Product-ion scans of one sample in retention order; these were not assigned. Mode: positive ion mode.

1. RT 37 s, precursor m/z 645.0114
240.975|44 290.029|58 294.104|42 359.091|53 394.822|36 421.140|69 461.033|44 467.906|47 468.019|49 499.961|65 543.742|67 558.014|40 603.015|45 645.013|100

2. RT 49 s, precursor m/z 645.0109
292.930|28 295.068|35 395.057|35 408.069|38 435.940|54 436.935|30 441.156|35 467.222|32 478.778|46 507.715|29 551.752|32 602.031|30 618.768|55 645.017|100

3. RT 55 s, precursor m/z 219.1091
86.099|11 142.095|15 158.114|9 163.014|8 176.933|17 178.116|8 184.098|6 194.090|13 206.018|9 217.103|100 219.107|71

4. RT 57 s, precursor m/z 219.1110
90.054|22 125.993|14 153.932|8 154.090|11 175.005|7 185.097|10 190.948|6 194.956|17 196.019|10 201.069|7 208.956|9 213.968|9 217.109|92 219.110|100

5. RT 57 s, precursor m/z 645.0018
221.937|58 247.987|62 270.898|58 272.897|62 441.277|45 475.003|65 493.003|45 508.951|55 513.143|47 575.692|42 608.860|70 622.021|55 644.999|100

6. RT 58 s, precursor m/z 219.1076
90.056|16 160.019|22 160.095|20 174.012|16 177.007|18 184.095|16 189.931|16 200.034|14 202.112|41 217.017|17 217.080|16 217.102|100 219.110|86

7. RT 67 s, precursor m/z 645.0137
146.046|60 310.819|100 323.931|52 339.101|42 348.823|44 378.843|40 430.746|42 460.795|42 462.927|50 532.414|67 535.676|56 569.055|58 622.020|42 642.006|81

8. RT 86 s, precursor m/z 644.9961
256.999|68 257.031|73 263.879|49 264.835|57 320.996|54 516.818|100 552.672|57 564.341|65 572.985|70 621.997|54 637.780|54 641.004|49

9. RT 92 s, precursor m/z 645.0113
239.017|57 384.068|50 431.422|64 431.987|64 468.960|79 530.205|55 535.517|57 579.976|79 588.066|74 621.330|71 622.017|57 638.119|100 641.487|52 642.037|64

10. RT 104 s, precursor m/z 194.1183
89.062|16 97.009|11 118.936|7 125.961|13 128.021|5 133.086|9 135.040|19 152.949|9 167.973|8 169.974|10 170.969|12 171.957|9 194.119|100

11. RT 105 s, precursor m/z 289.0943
113.096|100 143.002|65 152.934|50 223.019|45 246.985|65 248.049|53 249.958|70 265.038|58 271.050|42 287.115|58

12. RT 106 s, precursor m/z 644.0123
101.065|7 247.858|6 268.927|6 383.024|10 401.076|10 422.374|7 446.839|6 531.958|6 533.956|8 570.998|7 575.123|9 585.950|7 642.112|9 644.011|100

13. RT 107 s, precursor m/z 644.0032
265.063|8 308.782|7 334.966|6 346.921|6 391.018|7 479.015|7 485.779|8 592.699|8 598.296|8 602.011|16 620.353|8 639.833|7 641.001|6 644.011|100

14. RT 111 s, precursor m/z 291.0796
101.001|6 113.061|7 116.965|7 151.026|8 161.006|7 163.028|10 169.039|7 179.046|8 202.002|7 220.999|6 231.083|13 235.085|8 289.091|100 291.080|80

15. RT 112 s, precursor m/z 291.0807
105.069|5 120.063|5 133.016|5 139.052|6 177.043|15 178.048|8 181.041|6 189.041|8 198.957|6 219.015|6 233.057|5 249.049|8 289.090|100 291.085|91

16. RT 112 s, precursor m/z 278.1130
89.057|7 120.085|7 120.981|9 139.055|11 179.088|7 180.086|6 201.164|7 207.053|11 219.086|7 240.133|7 254.948|9 256.917|7 260.150|8 276.112|100

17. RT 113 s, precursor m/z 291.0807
163.029|4 172.080|6 177.045|7 199.177|5 201.865|4 207.056|7 221.076|13 225.061|5 231.085|14 251.084|4 265.104|12 270.910|5 289.090|100 291.082|70

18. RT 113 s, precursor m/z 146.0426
113.041|17 114.967|14 116.964|10 119.001|15 119.031|14 126.042|27 133.033|15 134.034|15 134.974|16 136.050|17 141.051|20 146.044|100

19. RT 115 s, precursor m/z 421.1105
144.052|9 186.044|12 195.017|8 268.800|8 272.858|8 303.134|9 323.886|8 324.852|12 355.161|10 361.076|10 381.907|11 383.370|8 384.373|10 421.114|100

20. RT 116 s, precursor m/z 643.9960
140.055|59 303.114|48 310.939|39 329.005|74 419.732|100 435.476|54 502.465|63 577.523|52 589.834|43 595.470|39 602.025|85 620.928|39 640.993|65 642.002|52

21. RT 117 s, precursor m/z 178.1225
84.960|4 119.047|16 120.051|5 132.003|7 146.957|4 155.931|4 159.117|4 159.962|3 178.124|100

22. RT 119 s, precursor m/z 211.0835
83.057|8 116.005|5 123.078|5 126.048|9 139.025|5 154.061|16 158.973|6 162.000|8 168.082|13 177.111|7 178.095|5 186.988|6 195.125|13 211.084|100

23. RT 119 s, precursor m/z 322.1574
119.082|7 163.031|6 178.038|7 184.028|9 203.039|6 270.030|6 301.182|7 303.143|100 304.135|7 312.160|7 318.875|8 320.129|6 320.152|6 322.157|27

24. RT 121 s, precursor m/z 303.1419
137.025|6 158.110|6 172.945|6 182.983|9 199.014|6 234.905|6 254.946|5 263.034|10 269.930|10 273.091|5 285.182|9 297.040|7 299.026|9 303.142|100

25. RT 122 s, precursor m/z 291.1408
79.059|12 91.053|6 117.999|4 145.050|8 159.011|5 172.973|5 191.091|6 228.961|7 232.079|6 250.990|6 259.113|46 260.129|7 268.101|8 291.144|100

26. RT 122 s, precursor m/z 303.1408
134.991|11 138.089|7 147.048|6 215.088|9 222.878|7 225.983|7 237.009|15 245.028|6 245.053|9 250.124|9 273.097|8 291.052|10 293.974|8 303.140|100

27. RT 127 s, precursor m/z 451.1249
135.116|10 206.079|8 265.100|8 277.119|6 282.068|7 290.089|10 340.813|10 357.198|7 391.074|6 406.710|12 414.204|7 436.191|8 449.128|14 451.119|100

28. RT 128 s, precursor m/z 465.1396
133.085|5 147.120|4 227.198|4 239.084|11 241.098|5 252.135|5 332.173|4 380.986|5 382.806|5 424.043|4 427.376|6 447.113|4 463.141|4 465.135|100

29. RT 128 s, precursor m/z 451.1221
133.099|7 142.941|10 205.079|8 211.052|10 237.095|7 260.065|9 272.919|8 316.944|11 331.179|24 371.170|8 379.360|9 419.148|7 449.149|11 451.125|100

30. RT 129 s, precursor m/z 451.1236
107.086|7 223.034|8 239.084|8 243.092|8 271.163|8 279.036|13 281.963|9 296.974|11 331.170|11 332.191|8 333.171|8 352.005|8 426.922|7 451.119|100

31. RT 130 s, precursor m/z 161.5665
78.888|7 100.988|7 113.036|12 116.989|6 117.037|8 119.000|9 126.044|64 137.010|15 137.901|12 139.052|85 143.007|9 145.018|8 147.025|7 148.057|100

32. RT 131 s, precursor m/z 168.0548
84.957|1 113.035|2 122.039|1 123.115|1 126.044|5 135.050|1 138.039|1 139.052|12 143.993|1 146.041|3 147.038|2 148.057|6 163.025|1 168.054|100

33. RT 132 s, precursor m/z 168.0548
84.958|7 100.027|2 109.029|2 120.025|2 126.042|10 133.034|4 135.050|6 139.052|14 146.038|2 146.178|2 148.056|8 151.025|2 155.046|4 168.055|100

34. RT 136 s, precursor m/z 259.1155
112.085|4 137.061|7 143.038|4 161.062|7 217.038|4 236.916|3 240.230|4 253.058|10 255.956|4 257.101|6 259.114|100

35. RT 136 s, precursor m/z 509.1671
191.079|6 229.986|7 245.078|6 271.145|6 274.002|5 349.185|11 371.170|6 375.198|6 380.827|6 407.030|11 425.006|14 452.552|10 481.807|6 509.165|100

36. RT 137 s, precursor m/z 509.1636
89.041|4 157.050|4 157.095|3 198.066|3 224.998|3 279.987|3 283.170|3 301.949|3 355.106|4 395.215|3 415.275|3 426.779|3 507.147|4 509.165|100

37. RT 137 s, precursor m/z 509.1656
133.079|4 145.048|3 151.034|4 162.017|4 191.109|4 193.050|3 195.062|5 221.073|4 239.094|3 308.988|4 394.125|4 403.060|5 415.184|4 509.163|100

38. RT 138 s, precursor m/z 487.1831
134.031|8 171.105|7 212.936|6 268.978|7 299.132|8 349.183|10 393.209|100 394.208|8 402.229|7 407.194|12 409.183|11 410.187|9 423.218|20 487.182|49

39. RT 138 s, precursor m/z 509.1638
99.044|7 139.952|4 147.112|5 177.043|5 190.107|5 225.005|6 293.026|7 302.072|6 376.045|5 409.027|5 425.522|4 491.274|4 507.135|10 509.164|100

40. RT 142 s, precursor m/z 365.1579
305.157|11 363.163|100 365.160|12

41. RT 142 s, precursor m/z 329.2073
89.060|100 90.063|8 133.086|98 134.090|9 177.112|38 178.117|8 221.138|9 239.148|7 283.175|8 327.201|92

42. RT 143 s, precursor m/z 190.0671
111.024|2 117.040|2 126.043|2 126.058|3 139.051|7 146.048|4 148.058|5 161.015|2 161.065|40 163.028|3 177.052|5 181.038|4 190.068|100

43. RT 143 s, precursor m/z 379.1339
207.056|6 251.081|5 277.100|7 319.137|18 377.143|100 379.133|71

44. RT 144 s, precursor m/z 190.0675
100.990|2 114.975|3 126.045|7 128.052|3 135.050|5 139.052|5 143.976|2 146.064|2 147.115|2 148.059|10 161.065|24 170.120|3 181.036|2 190.067|100

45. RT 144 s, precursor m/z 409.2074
145.018|3 246.920|3 299.189|3 321.139|4 327.105|4 339.239|5 365.153|5 391.148|5 391.193|31 391.706|4 392.199|10 393.194|5 407.188|19 409.204|100

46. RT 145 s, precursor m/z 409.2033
84.046|5 147.081|6 215.070|4 237.035|4 263.021|5 289.114|6 310.129|5 339.224|5 358.048|5 391.189|31 392.182|6 407.116|7 407.197|24 409.207|100

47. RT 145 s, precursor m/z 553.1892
195.061|3 199.095|5 225.011|5 225.905|5 251.129|3 287.151|5 287.963|4 295.039|4 327.206|4 371.229|6 393.211|4 455.207|4 550.182|5 553.190|100

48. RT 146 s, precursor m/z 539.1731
131.008|3 161.095|3 357.085|3 362.825|3 367.142|4 419.226|12 420.235|5 429.230|3 437.226|4 498.797|4 522.225|3 537.152|5 537.206|7 539.176|100

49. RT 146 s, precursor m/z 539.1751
89.063|2 125.001|3 155.067|2 168.989|2 239.087|4 389.311|2 419.226|11 425.319|2 437.234|3 439.241|4 464.570|3 474.363|2 478.055|2 539.175|100

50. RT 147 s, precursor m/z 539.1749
125.000|3 195.068|3 209.080|3 213.991|3 239.084|3 241.045|4 337.662|5 370.023|4 419.225|16 437.236|6 456.972|3 502.142|3 537.273|4 539.175|100

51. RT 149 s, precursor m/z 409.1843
407.189|100 409.184|41

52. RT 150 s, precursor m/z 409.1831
349.184|10 407.189|100 409.184|61

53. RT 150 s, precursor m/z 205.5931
89.056|5 100.990|5 126.043|9 139.054|31 143.000|6 145.016|11 148.055|8 152.060|7 161.066|50 163.026|19 181.037|15 183.078|100 184.079|7 189.045|9

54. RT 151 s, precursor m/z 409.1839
349.183|11 407.189|100 409.188|11

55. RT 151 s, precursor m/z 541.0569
108.045|4 156.012|51 157.014|5 271.032|100 272.035|11 273.029|10

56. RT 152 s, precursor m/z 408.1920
349.183|54 350.188|8 408.192|100

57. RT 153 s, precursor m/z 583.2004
419.253|4 441.175|6 444.200|4 454.731|4 463.252|19 464.256|9 481.269|4 482.274|8 483.276|4 495.230|5 567.265|5 580.213|4 581.296|5 583.199|100

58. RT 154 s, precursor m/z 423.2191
363.159|11 364.165|6 421.168|100 423.223|60

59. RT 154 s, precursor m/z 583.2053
97.107|12 183.116|9 225.079|9 265.116|12 405.066|8 420.159|9 439.066|14 442.767|8 525.115|17 567.282|12 580.199|10 580.250|11 581.240|16 583.203|100

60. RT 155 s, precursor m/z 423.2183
109.032|3 177.114|3 215.076|4 236.987|3 247.067|3 285.031|4 333.678|4 339.994|3 361.254|3 363.160|5 376.942|3 408.126|3 421.166|52 423.223|100

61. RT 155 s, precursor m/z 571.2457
133.086|9 145.106|10 259.056|8 266.999|9 371.107|10 393.207|13 437.234|16 481.266|31 483.761|9 542.781|10 568.274|9 568.304|15 569.271|53 571.250|100

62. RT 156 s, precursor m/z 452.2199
75.099|4 145.896|3 187.073|3 287.144|3 305.159|5 337.140|2 349.182|4 363.163|5 407.185|15 452.219|100

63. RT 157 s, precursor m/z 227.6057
124.992|10 139.051|17 145.018|16 161.064|71 163.028|30 181.039|16 183.078|51 184.080|4 189.045|15 193.190|5 205.091|100 206.093|6 207.054|49 225.066|10

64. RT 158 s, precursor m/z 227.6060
89.061|7 100.987|4 126.043|5 139.051|7 145.016|6 161.066|53 163.029|14 174.070|4 181.040|11 183.079|39 189.044|15 205.091|100 207.055|44 225.063|12

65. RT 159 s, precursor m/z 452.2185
393.210|54 394.213|8 452.218|100

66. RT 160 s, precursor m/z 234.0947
139.051|11 142.037|6 145.019|7 148.050|7 155.047|7 159.051|9 161.065|22 168.054|11 174.074|5 183.079|7 205.091|21 207.047|7 221.072|7 234.094|100

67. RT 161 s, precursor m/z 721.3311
189.049|10 225.008|6 275.960|7 287.148|7 439.183|10 466.253|6 525.299|15 526.292|9 640.251|7 649.604|6 691.980|7 702.361|6 705.247|15 721.335|100

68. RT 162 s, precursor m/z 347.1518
165.089|38 169.037|47 170.077|28 175.144|28 177.106|35 219.110|26 262.132|27 281.051|31 287.145|31 289.016|27 307.975|27 327.011|28 329.142|26 345.152|100

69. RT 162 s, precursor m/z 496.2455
173.099|3 229.076|4 274.164|3 289.149|4 313.140|4 327.056|5 349.193|5 393.213|6 407.199|4 451.218|11 453.066|5 471.123|4 493.231|5 496.244|100

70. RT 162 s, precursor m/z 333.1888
123.046|8 127.037|5 149.064|9 152.076|7 215.054|6 232.050|5 243.044|10 268.895|6 290.017|5 311.035|7 331.168|6 331.214|10 331.346|7 333.189|100

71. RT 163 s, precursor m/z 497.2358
495.242|100 497.236|91

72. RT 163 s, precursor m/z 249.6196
126.044|8 139.054|10 145.017|13 161.064|34 163.029|26 181.039|18 183.078|28 189.044|15 196.085|8 205.090|27 207.055|37 207.082|5 227.104|100 233.069|23

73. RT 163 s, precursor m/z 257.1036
89.059|6 138.033|8 147.038|17 160.043|12 179.001|8 182.058|16 183.059|7 204.070|29 205.014|15 207.016|5 222.019|5 231.031|5 235.090|16 257.104|100

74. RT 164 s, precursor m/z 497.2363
437.235|9 495.242|100 497.239|31

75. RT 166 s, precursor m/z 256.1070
146.043|16 161.063|15 163.027|11 168.055|12 183.081|11 189.226|7 196.085|9 205.090|16 223.021|6 225.086|6 227.105|14 233.063|7 239.083|7 256.108|100

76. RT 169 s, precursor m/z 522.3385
89.059|40 133.086|47 177.112|24 221.139|8 271.131|4 503.307|100 504.309|24 505.312|5 520.333|94 522.339|5

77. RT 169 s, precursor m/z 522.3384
89.059|41 133.086|47 177.113|22 221.139|8 265.165|4 271.132|5 503.307|100 504.311|23 505.312|4 520.333|87 522.339|5

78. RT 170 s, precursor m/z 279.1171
89.061|12 138.030|12 147.038|56 160.046|79 178.998|14 182.058|38 196.092|12 204.073|37 205.017|20 205.089|25 223.028|12 235.091|23 249.039|24 279.116|100

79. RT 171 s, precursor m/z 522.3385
89.059|43 133.086|46 177.112|20 221.138|7 503.306|100 504.311|23 505.310|6 520.333|88 522.339|5

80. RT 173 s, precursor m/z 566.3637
89.059|34 133.086|38 177.112|17 221.139|5 547.333|68 548.335|18 564.359|100 566.364|7

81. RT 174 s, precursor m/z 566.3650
89.060|38 133.086|37 177.112|16 221.138|4 547.333|63 548.337|18 549.340|4 564.359|100 566.367|6

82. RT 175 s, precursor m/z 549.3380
87.044|5 89.059|54 133.086|77 134.089|5 177.112|54 178.115|5 221.138|17 265.163|10 309.191|6 353.217|5 459.282|4 503.307|5 547.333|100 549.336|6

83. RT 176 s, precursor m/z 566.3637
89.059|32 133.085|31 177.112|17 221.139|4 547.332|67 548.336|19 549.338|4 564.358|100 566.365|5

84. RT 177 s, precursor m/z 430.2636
87.043|44 88.046|14 89.058|24 133.084|26 166.081|7 177.115|14 260.111|7 299.067|8 340.178|7 341.166|7 413.239|100 414.240|12 428.246|45 430.267|32

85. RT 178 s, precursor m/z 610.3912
89.059|23 133.086|27 177.112|10 591.359|44 592.363|13 608.385|100 610.391|6

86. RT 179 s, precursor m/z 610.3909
89.059|25 133.086|27 177.112|12 591.359|46 592.362|13 608.386|100 610.391|6

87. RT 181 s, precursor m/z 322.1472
113.037|8 134.032|7 146.041|9 159.052|8 181.199|10 183.078|9 203.073|17 218.100|9 225.089|17 240.118|15 252.082|9 277.097|13 309.177|8 322.145|100

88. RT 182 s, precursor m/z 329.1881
89.060|100 102.068|6 117.089|6 133.085|54 134.090|5 144.077|34 166.090|42 177.111|26 178.117|4 188.102|25 210.119|7 221.138|15 283.175|11 329.191|5

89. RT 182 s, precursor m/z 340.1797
89.060|3 144.078|2 166.090|1 316.155|1 330.183|1 337.672|1 338.172|6 338.679|1 340.179|100

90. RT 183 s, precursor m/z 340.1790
89.060|3 133.089|2 144.078|1 166.094|2 177.110|1 188.103|1 207.054|1 210.046|1 316.160|1 329.696|1 337.674|1 338.172|5 338.672|2 340.179|100

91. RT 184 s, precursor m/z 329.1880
89.060|100 102.067|6 133.085|31 144.077|43 166.090|69 167.094|5 177.112|27 188.103|15 210.117|15 221.138|8 265.165|8 283.175|7 327.205|6 329.184|9

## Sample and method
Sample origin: Homo sapiens
Mass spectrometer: maXis impact HD
Study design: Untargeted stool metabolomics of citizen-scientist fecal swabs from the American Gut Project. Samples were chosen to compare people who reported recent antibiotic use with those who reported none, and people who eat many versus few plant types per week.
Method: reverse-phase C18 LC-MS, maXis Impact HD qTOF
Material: stool (fecal swab)
Extract: 90% ethanol-water
Dataset: American Gut Phase 1 - Metabolomics
Repository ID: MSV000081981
